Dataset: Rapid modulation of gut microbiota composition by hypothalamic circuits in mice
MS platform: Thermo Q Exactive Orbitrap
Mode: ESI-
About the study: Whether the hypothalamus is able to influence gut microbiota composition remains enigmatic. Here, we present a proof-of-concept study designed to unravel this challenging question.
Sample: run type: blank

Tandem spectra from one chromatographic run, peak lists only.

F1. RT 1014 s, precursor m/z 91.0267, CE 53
peak	mass	height
1	55.1171	100
2	66.4378	77
3	72.9937	92
4	88.6518	79

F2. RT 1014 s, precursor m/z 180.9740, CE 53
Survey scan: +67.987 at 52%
peak	mass	height
1	50.4521	76
2	71.3171	81
3	78.4293	96
4	100.5998	100
5	105.5496	95

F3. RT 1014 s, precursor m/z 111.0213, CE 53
peak	mass	height
1	52.6937	71
2	52.8518	73
3	57.4201	76
4	63.4560	73
5	65.6234	75
6	66.0078	83
7	66.6221	76
8	86.4457	85
9	91.9908	100
10	107.6873	77

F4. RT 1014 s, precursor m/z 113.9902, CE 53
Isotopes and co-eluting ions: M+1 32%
peak	mass	height
1	53.4511	54
2	68.6131	64
3	69.9991	100
4	103.1456	67
5	106.4028	62

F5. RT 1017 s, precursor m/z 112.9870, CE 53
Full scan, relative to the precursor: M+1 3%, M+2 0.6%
peak	mass	height
1	68.9958	100
2	112.9876	4

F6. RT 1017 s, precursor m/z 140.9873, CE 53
peak	mass	height
1	53.3971	82
2	56.9613	82
3	68.6292	77
4	74.4826	95
5	77.3311	87
6	94.5871	90
7	108.6886	94
8	109.1722	98
9	110.6849	88
10	120.4491	100
11	123.9229	84
12	126.0833	82

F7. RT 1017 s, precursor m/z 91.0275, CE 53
peak	mass	height
1	86.7006	100
2	87.6105	83

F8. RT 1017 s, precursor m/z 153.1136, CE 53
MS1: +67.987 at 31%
peak	mass	height
1	60.9245	47
2	91.9881	64
3	91.9933	83
4	142.8759	68
5	153.1137	100

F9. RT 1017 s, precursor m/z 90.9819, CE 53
peak	mass	height
1	67.3113	100

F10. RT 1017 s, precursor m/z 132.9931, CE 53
peak	mass	height
1	52.0384	17
2	68.9958	100
3	91.9915	65

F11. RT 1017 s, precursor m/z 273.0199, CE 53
peak	mass	height
1	68.9961	100
2	89.0256	33
3	91.9915	37
4	115.9382	33
5	242.2277	30

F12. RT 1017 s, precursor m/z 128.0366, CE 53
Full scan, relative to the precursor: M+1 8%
peak	mass	height
1	50.2586	24
2	56.1784	26
3	61.3608	28
4	74.5122	33
5	84.9438	100
6	99.1852	32

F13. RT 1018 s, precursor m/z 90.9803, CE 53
peak	mass	height
1	57.0656	100

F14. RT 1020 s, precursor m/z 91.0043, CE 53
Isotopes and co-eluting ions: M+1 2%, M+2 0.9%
peak	mass	height
1	63.1721	81
2	67.5091	77
3	76.7680	92
4	85.6623	100

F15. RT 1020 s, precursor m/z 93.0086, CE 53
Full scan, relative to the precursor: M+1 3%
peak	mass	height
1	65.3453	76
2	72.3262	80
3	75.7468	81
4	83.6089	81
5	93.0103	100

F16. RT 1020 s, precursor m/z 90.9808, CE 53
peak	mass	height
1	52.6277	95
2	57.1017	98
3	57.3804	95
4	58.5796	78
5	77.5516	93
6	85.5635	100
7	86.0811	88

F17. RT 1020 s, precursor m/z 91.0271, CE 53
peak	mass	height
1	53.5647	79
2	64.7195	82
3	72.3470	95
4	73.4682	92
5	86.7064	100

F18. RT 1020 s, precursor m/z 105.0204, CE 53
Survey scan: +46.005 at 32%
peak	mass	height
1	59.0138	100
2	82.1614	17
3	92.5434	17

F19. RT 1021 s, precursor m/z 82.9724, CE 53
peak	mass	height
1	55.2772	71
2	55.5592	100
3	57.1844	83
4	72.4142	91
5	76.5132	91
6	78.7159	88

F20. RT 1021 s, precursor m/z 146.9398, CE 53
peak	mass	height
1	61.9883	100

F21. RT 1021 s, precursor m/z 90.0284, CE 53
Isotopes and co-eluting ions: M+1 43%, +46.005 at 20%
peak	mass	height
1	64.3528	92
2	65.6056	91
3	66.6365	79
4	70.7442	78
5	76.2645	97
6	90.0284	100

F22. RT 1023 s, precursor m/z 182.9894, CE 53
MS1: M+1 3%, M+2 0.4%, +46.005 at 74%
peak	mass	height
1	68.9959	100
2	112.9870	25

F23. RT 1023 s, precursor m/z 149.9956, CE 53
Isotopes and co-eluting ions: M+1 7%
peak	mass	height
1	55.9180	85
2	71.4889	83
3	74.8207	86
4	98.8075	89
5	131.7606	88
6	136.8062	100

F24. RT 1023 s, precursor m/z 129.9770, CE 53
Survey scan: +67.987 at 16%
peak	mass	height
1	61.9883	100
2	85.1672	2
3	94.2461	2
4	104.0940	2
5	109.0544	3

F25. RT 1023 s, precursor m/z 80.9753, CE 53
peak	mass	height
1	74.1631	100

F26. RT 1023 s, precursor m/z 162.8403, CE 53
peak	mass	height
1	54.4784	20
2	58.2539	23
3	59.8337	26
4	61.9884	96
5	67.5988	25
6	69.7121	24
7	74.8801	22
8	86.6973	21
9	86.7037	30
10	121.4535	24
11	162.8404	100

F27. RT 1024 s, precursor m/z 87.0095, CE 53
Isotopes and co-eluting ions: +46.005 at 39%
peak	mass	height
1	50.7181	67
2	60.5332	100
3	66.8201	78
4	82.0850	86

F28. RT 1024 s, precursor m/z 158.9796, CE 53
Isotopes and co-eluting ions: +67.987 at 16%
peak	mass	height
1	57.3312	43
2	59.2804	43
3	60.9017	53
4	91.9902	100
5	123.8001	53

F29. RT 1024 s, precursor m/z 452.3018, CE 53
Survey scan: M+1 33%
peak	mass	height
1	91.9887	86
2	91.9935	100
3	158.9673	94
4	284.2528	77
5	317.0588	77
6	353.0296	79
7	378.3666	92

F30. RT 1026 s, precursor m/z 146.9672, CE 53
peak	mass	height
1	61.9883	100
